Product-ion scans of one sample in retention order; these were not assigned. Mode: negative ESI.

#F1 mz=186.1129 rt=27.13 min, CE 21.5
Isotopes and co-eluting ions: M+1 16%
186.1126 100, 125.0959 59
158.8919 10, 142.8970 4
142.0941 4, 139.8882 4
169.0866 3, 141.9034 3
134.9178 3, 137.0788 2
96.0117 2

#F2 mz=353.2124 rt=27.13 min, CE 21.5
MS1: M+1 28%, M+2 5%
353.2125 100, 70.9684 9
194.1219 2, 273.2252 2
308.8523 2, 131.9324 2
53.0357 2

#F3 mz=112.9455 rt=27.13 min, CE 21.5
68.9942 100

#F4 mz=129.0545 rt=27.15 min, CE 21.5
85.0281 100, 101.0228 34
129.0548 32, 126.0182 25
58.9132 22

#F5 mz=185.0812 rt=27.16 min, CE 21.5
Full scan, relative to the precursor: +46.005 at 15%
141.0908 100, 156.8937 98
185.0813 96, 140.8986 47
125.0960 42, 138.8895 26
139.8881 12, 113.0951 11
84.8777 10, 145.1526 10
141.9283 9

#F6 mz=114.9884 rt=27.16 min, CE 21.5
68.9942 100, 99.9243 73
97.9300 19, 114.9884 16

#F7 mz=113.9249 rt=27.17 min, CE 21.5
68.9943 100, 69.9976 99
113.9249 29, 97.9300 4
59.0487 3

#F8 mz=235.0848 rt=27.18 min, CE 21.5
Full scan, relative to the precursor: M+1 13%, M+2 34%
145.0157 100, 90.9320 57
146.9588 47, 103.9188 42
202.9396 37, 106.9270 25
173.0107 22, 102.9320 20
128.9843 18, 212.9372 15
145.9293 15, 135.8990 13
142.9229 12

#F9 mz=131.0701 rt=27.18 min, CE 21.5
87.0437 100, 131.0701 90
85.0645 46, 113.9250 40
99.9243 15, 113.0229 12
96.9420 12, 82.9172 10

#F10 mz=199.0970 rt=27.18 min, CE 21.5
156.8936 100, 199.0966 79
166.8904 39, 155.1063 37
110.9418 26, 137.0961 13
150.8654 10, 155.0705 9
113.9881 9

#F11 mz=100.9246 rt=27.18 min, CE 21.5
100.9322 100, 100.9245 53
99.9244 39, 100.9443 17
100.9663 5, 101.0226 3

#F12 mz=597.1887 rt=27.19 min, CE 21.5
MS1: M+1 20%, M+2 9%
158.9745 100, 115.9195 44
100.9320 24, 112.9843 9
183.0936 8, 171.0951 8
211.8091 7

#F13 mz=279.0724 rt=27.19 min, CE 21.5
129.0178 100, 204.9399 64
223.1152 44, 66.0971 43

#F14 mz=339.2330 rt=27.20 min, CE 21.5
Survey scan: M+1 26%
339.2330 100, 163.1115 4

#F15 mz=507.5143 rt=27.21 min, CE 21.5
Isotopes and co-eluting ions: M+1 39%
507.5144 100, 56.3917 6
70.3962 1

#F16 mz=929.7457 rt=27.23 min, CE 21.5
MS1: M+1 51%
325.3124 100, 460.0144 87
606.4621 79, 86.9165 71

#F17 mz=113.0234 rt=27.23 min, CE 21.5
68.9942 100, 69.0226 4

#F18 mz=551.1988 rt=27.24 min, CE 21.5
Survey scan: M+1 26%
112.9842 100, 68.9942 9

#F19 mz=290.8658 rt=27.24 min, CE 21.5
258.8756 100, 70.9553 13
164.8881 10, 112.9844 5
290.8636 3

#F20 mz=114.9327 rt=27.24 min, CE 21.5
114.9327 100, 68.9943 54
99.9244 48, 69.9042 25
69.8998 20, 97.9298 10
71.0487 5, 71.0124 4
61.0310 4, 101.9307 4

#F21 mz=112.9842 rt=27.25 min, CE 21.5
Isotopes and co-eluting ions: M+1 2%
68.9942 100, 112.9842 9

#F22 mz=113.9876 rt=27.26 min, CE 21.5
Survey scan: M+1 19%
68.9943 100, 69.9976 87
113.9877 17, 97.9301 6
59.0486 5

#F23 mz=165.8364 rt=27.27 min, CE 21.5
165.8363 100, 165.9776 17
166.0499 13, 166.0133 6

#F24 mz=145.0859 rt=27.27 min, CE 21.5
115.9194 100, 100.9321 35
83.0487 22, 101.0594 15
145.0864 15, 116.9194 13
99.0801 10, 99.9244 6
101.9322 4, 116.9265 4

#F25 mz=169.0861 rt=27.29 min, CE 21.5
125.0959 100, 169.0863 47
71.0900 17, 71.0487 11
125.0598 8, 97.0645 8
134.8634 7, 123.0808 6
142.0463 4, 92.9142 4
71.0125 4, 141.8235 4

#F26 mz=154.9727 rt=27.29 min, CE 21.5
112.9842 100, 60.9856 29
68.9943 18, 58.9900 13
111.0437 4, 111.0800 3
154.9727 3

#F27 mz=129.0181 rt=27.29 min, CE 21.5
85.0281 100, 129.0182 99
101.0226 52, 99.9241 41
110.8939 28

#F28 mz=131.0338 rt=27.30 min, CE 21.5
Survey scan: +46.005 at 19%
87.0437 100, 113.9248 67
131.0336 58, 71.0547 42
71.0590 33, 85.0643 30
99.9242 24, 53.0027 13

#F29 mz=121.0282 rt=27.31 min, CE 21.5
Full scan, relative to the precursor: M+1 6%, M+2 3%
121.0282 100, 70.7995 11
94.0283 5, 65.6374 2
115.1640 2, 74.3154 2
97.2657 2, 85.3444 2

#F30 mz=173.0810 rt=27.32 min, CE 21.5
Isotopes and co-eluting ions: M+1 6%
173.0810 100, 111.0802 61
129.8782 15, 59.0122 6
129.0905 5, 127.1112 4
112.0835 4, 99.9241 4
145.0850 3, 129.0546 3
69.0497 3, 80.8742 2

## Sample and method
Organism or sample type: Solanum lycopersicum
Instrument: Thermo Q Exactive Plus Orbitrap
Preparation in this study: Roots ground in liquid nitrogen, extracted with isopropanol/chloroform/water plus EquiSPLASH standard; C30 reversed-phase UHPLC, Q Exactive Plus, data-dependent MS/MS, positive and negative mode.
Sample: strain: Moneymaker; treatment: hypoxia (48 h waterlogging); material: roots; extract: isopropanol/chloroform/methanol lipid extraction; method: C30 reversed phase, negative mode
Project: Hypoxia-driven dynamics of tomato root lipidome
